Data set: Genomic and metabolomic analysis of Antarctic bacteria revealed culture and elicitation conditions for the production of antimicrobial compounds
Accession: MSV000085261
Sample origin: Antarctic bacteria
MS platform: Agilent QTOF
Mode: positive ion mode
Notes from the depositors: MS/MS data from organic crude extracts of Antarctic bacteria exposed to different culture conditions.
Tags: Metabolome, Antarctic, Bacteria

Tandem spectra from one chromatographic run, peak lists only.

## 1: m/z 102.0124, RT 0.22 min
VS [>50%]:
50.015
S [15-50%]:
51.022, 88.905
M [4-15%]:
55.939, 60.983
W [<4%]:
51.007

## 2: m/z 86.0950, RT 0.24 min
VS [>50%]:
60.987
S [15-50%]:
71.931
M [4-15%]:
51.943, 55.937, 56.934, 57.932, 57.951

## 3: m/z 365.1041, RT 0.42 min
VS [>50%]:
86.999, 88.951, 109.013, 114.995
S [15-50%]:
70.064, 74.999, 97.032, 201.940, 214.851, 254.826

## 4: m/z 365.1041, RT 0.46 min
VS [>50%]:
69.073, 80.099, 80.962, 159.087, 160.911
S [15-50%]:
57.067, 112.922, 200.876, 272.812
M [4-15%]:
84.006

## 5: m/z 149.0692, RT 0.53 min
VS [>50%]:
66.014
S [15-50%]:
51.017, 53.009, 53.033, 67.021, 78.027
M [4-15%]:
64.018, 66.037, 77.002, 80.038

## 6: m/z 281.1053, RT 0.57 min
VS [>50%]:
55.036
S [15-50%]:
54.028, 81.038, 82.044
M [4-15%]:
123.068
W [<4%]:
52.014, 55.011, 70.988, 95.052, 119.022

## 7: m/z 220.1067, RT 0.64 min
VS [>50%]:
51.016, 66.026, 78.026
S [15-50%]:
56.043, 65.032, 77.030, 80.041, 83.050, 118.037, 131.045

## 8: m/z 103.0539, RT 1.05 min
VS [>50%]:
50.009
S [15-50%]:
51.016
M [4-15%]:
61.001, 74.004

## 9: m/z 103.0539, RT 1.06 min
VS [>50%]:
50.008
S [15-50%]:
51.016
M [4-15%]:
61.000, 62.007, 72.998, 74.006, 75.006

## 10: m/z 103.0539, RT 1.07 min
VS [>50%]:
50.009
S [15-50%]:
51.017
M [4-15%]:
62.007, 74.006
W [<4%]:
61.000, 63.013

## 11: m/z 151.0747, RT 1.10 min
VS [>50%]:
50.008, 51.016, 63.015, 77.030
S [15-50%]:
55.010, 62.007, 65.029, 78.022, 89.029
M [4-15%]:
74.006

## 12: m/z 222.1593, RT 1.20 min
VS [>50%]:
53.033, 80.038
S [15-50%]:
54.027, 68.040, 68.967, 77.029, 89.028, 91.042, 115.039, 121.062

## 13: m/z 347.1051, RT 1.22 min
VS [>50%]:
103.041, 130.048
S [15-50%]:
77.028, 84.071, 98.988, 102.032, 106.978, 108.031, 128.036, 171.029

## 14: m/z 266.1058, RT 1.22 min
VS [>50%]:
80.015, 92.011, 107.021, 134.034, 140.032, 149.980
S [15-50%]:
77.029, 109.039, 141.035, 206.052

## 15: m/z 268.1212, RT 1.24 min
VS [>50%]:
55.022, 65.005, 80.016, 115.039, 140.031, 149.981
S [15-50%]:
58.058, 107.035, 131.031, 180.007

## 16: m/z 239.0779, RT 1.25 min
VS [>50%]:
66.027
S [15-50%]:
54.026, 56.050, 77.028, 81.019, 94.019, 108.054, 127.040, 152.035, 177.034

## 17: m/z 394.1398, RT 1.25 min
VS [>50%]:
129.038, 131.991, 169.047, 178.020, 221.037
S [15-50%]:
117.041, 147.074, 153.976, 189.879, 244.073

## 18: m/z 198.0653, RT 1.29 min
VS [>50%]:
51.022
S [15-50%]:
63.023, 77.038
M [4-15%]:
50.016, 52.029, 65.038, 75.022, 101.035
W [<4%]:
66.040, 89.039

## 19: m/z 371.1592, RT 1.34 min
VS [>50%]:
55.010, 67.045, 141.051, 143.070, 182.060, 186.064
S [15-50%]:
55.047, 95.073, 115.040, 198.094

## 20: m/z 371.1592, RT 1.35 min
VS [>50%]:
77.030
S [15-50%]:
55.011, 91.044, 92.044, 94.053, 117.050, 131.072, 141.050, 180.068, 197.073

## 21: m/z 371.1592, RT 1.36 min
VS [>50%]:
55.047, 77.031, 91.042, 95.076, 120.030
S [15-50%]:
66.037, 67.046, 93.059, 121.036, 140.034

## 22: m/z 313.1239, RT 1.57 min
VS [>50%]:
53.030, 65.030, 66.024, 91.041, 92.037, 128.043
S [15-50%]:
77.026, 115.034, 167.060, 244.064

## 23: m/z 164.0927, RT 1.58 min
VS [>50%]:
53.019, 66.014, 93.021
S [15-50%]:
53.009, 54.014, 63.016, 65.004, 65.030, 67.024, 79.022

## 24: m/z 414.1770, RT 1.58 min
VS [>50%]:
71.052, 82.033, 91.041, 120.067, 130.052, 144.065, 163.024
S [15-50%]:
95.060, 166.044, 167.051

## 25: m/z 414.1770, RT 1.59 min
VS [>50%]:
55.049, 72.033, 79.044, 91.043, 105.057, 120.068, 130.048, 145.070, 153.013, 199.993

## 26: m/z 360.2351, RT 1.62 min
VS [>50%]:
55.048, 96.032
S [15-50%]:
55.011, 65.030, 69.026, 69.061, 70.064, 77.029, 81.061, 115.043

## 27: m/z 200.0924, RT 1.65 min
VS [>50%]:
50.008, 51.017, 67.020, 77.028, 80.039
S [15-50%]:
52.016, 53.035, 64.010, 76.009, 77.017

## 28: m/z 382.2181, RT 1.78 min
VS [>50%]:
55.047, 67.046, 70.057, 81.058, 91.042, 182.058, 184.044
S [15-50%]:
80.038, 134.938, 134.994

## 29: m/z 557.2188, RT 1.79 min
VS [>50%]:
140.049
S [15-50%]:
51.017, 58.062, 80.041, 130.048, 168.039, 215.025, 216.107, 217.046, 263.148

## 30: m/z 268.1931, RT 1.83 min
VS [>50%]:
118.051, 167.053
S [15-50%]:
65.030, 66.039, 77.030, 80.039, 91.043, 107.049, 128.044, 168.061

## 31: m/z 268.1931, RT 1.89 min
VS [>50%]:
77.029, 107.046, 118.051, 167.051, 168.059
S [15-50%]:
80.038, 91.043, 93.043, 119.051, 182.060

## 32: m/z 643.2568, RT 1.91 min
VS [>50%]:
59.042, 127.019, 195.039
S [15-50%]:
69.027, 89.049, 117.042, 211.064, 215.091, 217.083, 281.061

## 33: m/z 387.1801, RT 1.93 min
VS [>50%]:
105.059
S [15-50%]:
77.030, 79.046, 103.042
M [4-15%]:
91.044, 106.062
W [<4%]:
69.025, 104.048

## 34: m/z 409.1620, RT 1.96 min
VS [>50%]:
116.047, 119.017, 130.049
S [15-50%]:
105.056, 125.093, 148.039, 156.052, 184.094
M [4-15%]:
156.074

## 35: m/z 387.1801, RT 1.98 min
VS [>50%]:
79.045, 105.059
S [15-50%]:
77.030, 103.042
M [4-15%]:
91.043, 104.046, 106.059
W [<4%]:
57.064

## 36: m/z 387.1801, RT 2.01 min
VS [>50%]:
105.058
S [15-50%]:
77.029, 79.045, 103.041
M [4-15%]:
106.062
W [<4%]:
80.048, 91.044, 93.057

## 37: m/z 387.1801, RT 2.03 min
VS [>50%]:
77.030, 105.058
S [15-50%]:
79.045
M [4-15%]:
51.017, 78.033, 91.045, 103.042, 106.062
W [<4%]:
104.046

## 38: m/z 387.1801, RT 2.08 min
VS [>50%]:
105.058
S [15-50%]:
77.030, 79.044, 103.043
M [4-15%]:
51.016, 55.048, 91.044, 106.060
W [<4%]:
65.031, 80.050

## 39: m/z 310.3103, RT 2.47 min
VS [>50%]:
56.060, 84.096
M [4-15%]:
55.064, 67.068, 69.070
W [<4%]:
57.078

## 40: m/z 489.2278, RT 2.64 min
VS [>50%]:
105.059
S [15-50%]:
79.045
M [4-15%]:
77.030, 91.044, 106.061
W [<4%]:
103.043, 119.038

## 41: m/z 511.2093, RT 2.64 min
VS [>50%]:
57.063, 71.077, 105.059, 123.055, 226.093
S [15-50%]:
69.023, 109.049, 121.054, 131.071, 178.068

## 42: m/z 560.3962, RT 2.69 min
VS [>50%]:
331.178
S [15-50%]:
303.144, 304.152, 332.181
M [4-15%]:
107.061, 289.140, 317.169, 330.170, 333.192, 373.225

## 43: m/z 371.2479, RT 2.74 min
VS [>50%]:
339.184
S [15-50%]:
157.087, 184.111, 340.190
M [4-15%]:
158.093, 182.095, 325.167, 341.198
W [<4%]:
170.094, 198.127

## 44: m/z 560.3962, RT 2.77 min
VS [>50%]:
331.178
S [15-50%]:
303.148, 304.155
M [4-15%]:
135.077, 235.124, 305.158, 317.163, 330.169, 332.182, 373.227

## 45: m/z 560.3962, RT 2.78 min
VS [>50%]:
331.180
S [15-50%]:
144.082, 304.156, 332.181
M [4-15%]:
131.071, 223.122, 235.123, 236.125, 303.146, 330.169

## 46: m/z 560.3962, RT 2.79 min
VS [>50%]:
331.178
S [15-50%]:
130.064, 131.073, 144.080, 165.126, 221.103, 235.122, 304.153, 330.171, 332.183

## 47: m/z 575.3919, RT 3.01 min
VS [>50%]:
121.065, 167.067
S [15-50%]:
71.090, 105.075, 143.081, 145.092, 163.109, 208.097, 266.109, 371.236

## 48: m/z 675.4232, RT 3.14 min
VS [>50%]:
83.048, 99.043, 107.083, 119.085, 135.077, 381.228
S [15-50%]:
57.033, 125.094, 132.076, 134.096

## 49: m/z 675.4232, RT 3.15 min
VS [>50%]:
69.032
S [15-50%]:
68.055, 83.045, 85.026, 107.085, 108.088, 130.085, 133.097, 135.079, 223.140

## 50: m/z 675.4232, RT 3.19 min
VS [>50%]:
83.047
S [15-50%]:
69.034, 85.026, 105.069, 136.060
M [4-15%]:
106.070, 143.040, 313.155, 409.221, 520.181
